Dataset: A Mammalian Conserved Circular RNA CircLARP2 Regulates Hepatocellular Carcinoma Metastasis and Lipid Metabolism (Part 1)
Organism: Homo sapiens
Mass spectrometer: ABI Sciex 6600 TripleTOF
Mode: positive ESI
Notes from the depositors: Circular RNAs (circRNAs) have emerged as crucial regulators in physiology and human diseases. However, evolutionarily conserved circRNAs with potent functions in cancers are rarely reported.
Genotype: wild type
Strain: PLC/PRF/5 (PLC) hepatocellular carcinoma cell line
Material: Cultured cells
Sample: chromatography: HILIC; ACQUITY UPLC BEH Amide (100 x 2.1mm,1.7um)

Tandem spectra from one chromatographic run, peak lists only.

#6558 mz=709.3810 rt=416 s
m/z          Abund
=========================
709.381      100.00
355.081      21.63
179.043      3.77

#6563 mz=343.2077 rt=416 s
m/z          Abund
=========================
70.067       100.00
326.172      100.00
84.078       50.00
101.105      50.00
147.109      50.00
157.108      50.00
187.099      50.00
244.156      50.00
263.158      50.00
343.213      50.00

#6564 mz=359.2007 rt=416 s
m/z          Abund
=========================
70.064       100.00
138.071      100.00
359.202      100.00
58.064       50.00
88.080       50.00
114.102      50.00
131.040      50.00
175.103      50.00
179.021      50.00
184.065      50.00
209.099      50.00
227.122      50.00
244.125      50.00
313.131      50.00

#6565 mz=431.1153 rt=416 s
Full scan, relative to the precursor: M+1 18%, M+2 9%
m/z          Abund
=========================
129.099      100.00
203.154      100.00
311.071      100.00
414.230      100.00

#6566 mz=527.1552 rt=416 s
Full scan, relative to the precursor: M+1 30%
m/z          Abund
=========================
347.108      100.00
213.113      50.00
297.157      50.00
347.084      50.00
412.225      50.00

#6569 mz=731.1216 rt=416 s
m/z          Abund
=========================
377.044      100.00
377.079      50.00

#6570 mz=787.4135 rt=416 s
m/z          Abund
=========================
787.412      100.00
787.349      32.98
786.939      22.17
786.793      11.08
786.864      11.08
787.061      11.08
787.302      11.08
787.487      11.08
787.850      11.08

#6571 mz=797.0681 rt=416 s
m/z          Abund
=========================
797.067      100.00
399.051      52.71
399.029      35.15
420.999      35.15
399.012      17.57
421.013      17.57
421.042      17.57

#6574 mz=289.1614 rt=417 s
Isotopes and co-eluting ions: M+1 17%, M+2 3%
m/z          Abund
=========================
70.067       100.00
84.082       66.65
157.069      66.65
175.118      66.65
60.052       33.33
113.064      33.33
195.076      33.33

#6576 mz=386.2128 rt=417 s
m/z          Abund
=========================
70.063       100.00
175.116      100.00
257.068      100.00
126.055      50.00
134.023      50.00
136.056      50.00
170.042      50.00
185.096      50.00
307.192      50.00
335.110      50.00
335.141      50.00
386.210      50.00

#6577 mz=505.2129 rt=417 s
m/z          Abund
=========================
505.206      100.00
70.066       25.00
217.122      25.00
259.111      25.00

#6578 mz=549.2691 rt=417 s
m/z          Abund
=========================
129.097      100.00
337.148      100.00
505.203      100.00
